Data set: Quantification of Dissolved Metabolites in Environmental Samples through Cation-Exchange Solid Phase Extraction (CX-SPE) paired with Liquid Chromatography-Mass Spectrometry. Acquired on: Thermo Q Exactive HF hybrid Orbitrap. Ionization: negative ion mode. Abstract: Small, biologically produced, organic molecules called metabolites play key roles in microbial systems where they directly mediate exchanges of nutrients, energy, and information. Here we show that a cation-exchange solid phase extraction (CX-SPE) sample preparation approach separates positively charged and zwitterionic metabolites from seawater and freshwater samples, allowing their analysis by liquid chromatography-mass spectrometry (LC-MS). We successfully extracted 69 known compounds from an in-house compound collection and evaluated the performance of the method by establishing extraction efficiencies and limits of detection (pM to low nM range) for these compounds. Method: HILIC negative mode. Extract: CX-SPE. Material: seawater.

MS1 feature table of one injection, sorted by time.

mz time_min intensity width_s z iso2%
224.944 2.86 5.7e4 9 - -
140.962 2.86 5.5e4 9 - -
528.004 2.86 3.8e4 6 - -
132.867 2.88 1.3e5 47 - -
61.998 2.88 6.6e4 8 - -
153.981 2.90 1.4e5 16 - -
169.834 2.90 1.1e5 7 - -
114.068 2.90 5.1e4 34 - -
108.995 2.90 4.0e4 8 - -
61.009 2.93 4.1e4 9 - -
147.019 2.96 5.0e4 69 - -
93.017 2.96 3.9e4 11 - -
115.050 2.96 3.8e4 8 - -
138.055 2.96 3.6e4 13 - -
228.089 2.97 9.8e4 4 - -
155.035 2.97 6.3e4 8 - -
146.055 2.97 6.2e4 22 - -
215.105 2.97 5.1e4 15 - -
147.056 2.97 4.4e4 26 - -
227.170 2.99 4.7e4 11 - -
127.039 3.00 1.8e5 40 - -
92.050 3.00 1.6e5 104 - -
122.024 3.00 1.1e5 16 - -
212.018 3.00 9.9e4 82 - -
157.012 3.00 7.1e4 37 - -
68.024 3.00 5.5e4 5 - -
269.104 3.00 3.8e4 26 - -
122.035 3.02 2.6e5 4 - -
123.067 3.02 2.0e5 26 - -
173.083 3.02 2.0e5 19 - -
137.046 3.02 7.3e4 11 - -
179.057 3.02 5.1e4 17 - -
260.916 3.02 4.2e4 5 - -
125.071 3.02 3.8e4 8 - -
79.956 3.04 2.6e5 33 - -
83.049 3.04 6.9e4 35 - -
229.018 3.04 5.4e4 23 - -
123.008 3.04 3.8e4 10 - -
178.073 3.04 3.5e4 15 - -
61.027 3.05 8.2e4 29 - -
162.959 3.05 6.3e4 43 - -
176.057 3.05 5.4e4 26 - -
258.922 3.05 4.7e4 26 - -
285.271 3.05 3.8e4 20 - -
229.145 3.05 3.8e4 26 - -
257.116 3.05 3.6e4 13 - -
141.001 3.07 1.5e5 49 - -
167.053 3.07 1.3e5 12 - -
126.030 3.07 3.7e4 6 - -
131.064 3.08 3.8e4 11 - -
139.051 3.10 8.5e4 26 - -
164.986 3.10 6.0e4 14 - -
200.057 3.10 5.7e4 64 - -
213.023 3.10 4.4e4 22 - -
257.240 3.10 3.7e4 20 - -
292.192 3.10 3.7e4 15 - -
134.046 3.10 3.6e4 11 - -
208.043 3.10 3.5e4 8 - -
61.116 3.13 2.2e5 25 - -
172.062 3.13 2.2e5 13 - -
169.052 3.13 8.8e4 35 - -
149.083 3.13 5.5e4 17 - -
242.105 3.13 5.1e4 17 - -
134.054 3.13 4.7e4 17 - -
126.952 3.13 3.9e4 6 - -
122.035 3.15 2.9e5 8 - -
108.056 3.15 2.6e5 18 - -
144.056 3.15 2.3e5 18 - -
190.073 3.15 1.5e5 17 - -
158.047 3.15 1.1e5 16 - -
108.039 3.15 1.0e5 7 - -
188.094 3.15 1.0e5 13 - -
134.059 3.15 8.8e4 23 - -
201.089 3.15 6.5e4 20 - -
176.082 3.15 6.1e4 25 - -
146.046 3.15 6.1e4 16 - -
121.059 3.15 6.0e4 7 - -
187.073 3.15 5.9e4 17 - -
91.039 3.15 5.3e4 42 - -
241.085 3.15 5.0e4 8 - -
93.028 3.15 4.9e4 20 - -
140.046 3.15 4.7e4 32 - -
94.004 3.15 4.4e4 11 - -
229.084 3.15 4.3e4 15 - -
82.960 3.15 4.2e4 46 - -
162.030 3.15 4.0e4 9 - -
252.100 3.15 4.0e4 13 - -
164.057 3.15 4.0e4 8 - -
288.910 3.15 3.7e4 9 - -
128.054 3.16 1.2e5 12 - -
212.133 3.16 8.0e4 31 - -
61.036 3.16 7.8e4 27 - -
227.164 3.16 7.1e4 25 - -
198.078 3.18 2.3e5 18 - -
102.019 3.18 1.1e5 7 - -
167.053 3.18 1.0e5 6 - -
147.030 3.18 6.3e4 15 - -
130.057 3.18 6.0e4 17 - -
155.035 3.18 6.0e4 7 - -
176.094 3.18 5.4e4 18 - -
189.089 3.18 5.0e4 26 - -
255.100 3.18 4.8e4 15 - -
187.081 3.18 3.7e4 14 - -
68.024 3.18 3.6e4 12 - -
112.014 3.18 3.6e4 16 - -
145.966 3.19 6.6e4 6 - -
328.156 3.19 5.5e4 101 - -
218.105 3.19 4.8e4 23 - -
215.083 3.19 3.6e4 10 - -
142.947 3.21 6.1e4 8 - -
165.041 3.21 5.0e4 86 - -
158.035 3.21 4.7e4 29 - -
102.019 3.22 1.6e5 6 - -
138.038 3.22 5.1e4 42 - -
228.034 3.25 2.3e5 18 1 -
143.034 3.27 1.3e5 43 - -
197.083 3.27 5.0e4 17 - -
160.070 3.27 4.1e4 22 - -
90.009 3.29 2.9e5 7 - -
138.067 3.29 2.8e5 5 - -
162.078 3.29 2.3e5 7 - -
123.067 3.29 2.2e5 4 - -
134.072 3.29 2.2e5 5 - -
97.040 3.29 2.1e5 5 - -
67.029 3.29 2.0e5 8 - -
198.078 3.29 1.9e5 8 - -
149.046 3.29 1.9e5 4 - -
161.083 3.29 1.9e5 4 - -
108.019 3.29 1.7e5 15 - -
200.094 3.29 1.7e5 14 - -
69.008 3.29 1.4e5 6 - -
104.024 3.29 1.4e5 5 - -
161.046 3.29 1.4e5 7 - -
174.078 3.29 1.3e5 4 - -
109.051 3.29 1.2e5 4 - -
160.062 3.29 1.1e5 15 - -
211.074 3.29 7.8e4 22 - -
180.077 3.29 4.3e4 25 - -
159.030 3.29 4.3e4 12 - -
215.094 3.29 4.2e4 8 - -
151.039 3.29 3.9e4 10 - -
144.975 3.30 5.3e4 43 - -
227.202 3.32 2.3e5 305 - -
208.043 3.32 3.8e4 9 - -
116.934 3.33 2.0e5 251 - -
162.970 3.33 3.9e4 7 - -
292.193 3.35 3.5e4 8 - -
136.040 3.36 6.6e4 10 - -
160.991 3.36 4.9e4 11 - -
113.023 3.36 3.9e4 7 - -
124.001 3.36 3.7e4 12 - -
181.991 3.38 2.3e5 13 - -
61.017 3.38 1.1e5 8 - -
214.018 3.39 1.8e5 18 - -
97.028 3.41 3.7e4 15 - -
167.053 3.43 1.1e5 13 - -
88.039 3.43 6.8e4 34 - -
116.043 3.43 3.6e4 14 - -
90.009 3.44 2.7e5 13 - -
204.089 3.44 1.0e5 6 - -
115.029 3.44 1.0e5 5 - -
199.098 3.44 6.7e4 11 - -
197.083 3.44 6.4e4 36 - -
242.105 3.44 5.7e4 17 - -
117.020 3.44 4.1e4 14 - -
142.014 3.47 6.1e4 12 - -
227.159 3.47 5.9e4 15 - -
155.946 3.47 4.5e4 34 - -
167.053 3.49 1.1e5 4 - -
212.130 3.49 6.8e4 9 - -
313.932 3.49 4.9e4 41 - -
145.040 3.49 4.3e4 20 - -
94.997 3.49 4.2e4 76 - -
225.077 3.49 4.0e4 30 - -
250.145 3.49 3.7e4 16 - -
112.014 3.50 3.9e4 11 - -
167.053 3.54 1.3e5 13 - -
312.012 3.54 6.9e4 78 - -
95.984 3.54 3.9e4 15 - -
228.205 3.54 3.5e4 20 - -
139.937 3.57 3.5e4 37 - -
141.074 3.58 7.5e4 22 - -
312.173 3.58 4.7e4 53 - -
421.170 3.58 4.0e4 25 - -
288.910 3.58 3.8e4 24 - -
257.240 3.60 4.1e4 38 - -
100.960 3.61 4.7e4 107 - -
87.019 3.63 9.7e4 22 - -
153.030 3.63 6.3e4 21 - -
242.013 3.63 6.0e4 13 - -
185.154 3.63 4.1e4 70 - -
135.019 3.65 3.7e4 8 - -
471.944 3.66 4.0e4 8 - -
103.039 3.68 1.1e5 29 - -
201.023 3.71 1.4e5 9 - -
212.133 3.71 6.7e4 54 - -
127.076 3.71 5.8e4 19 - -
111.008 3.71 4.3e4 36 - -
162.067 3.72 3.0e5 11 - -
177.078 3.72 2.9e5 11 - -
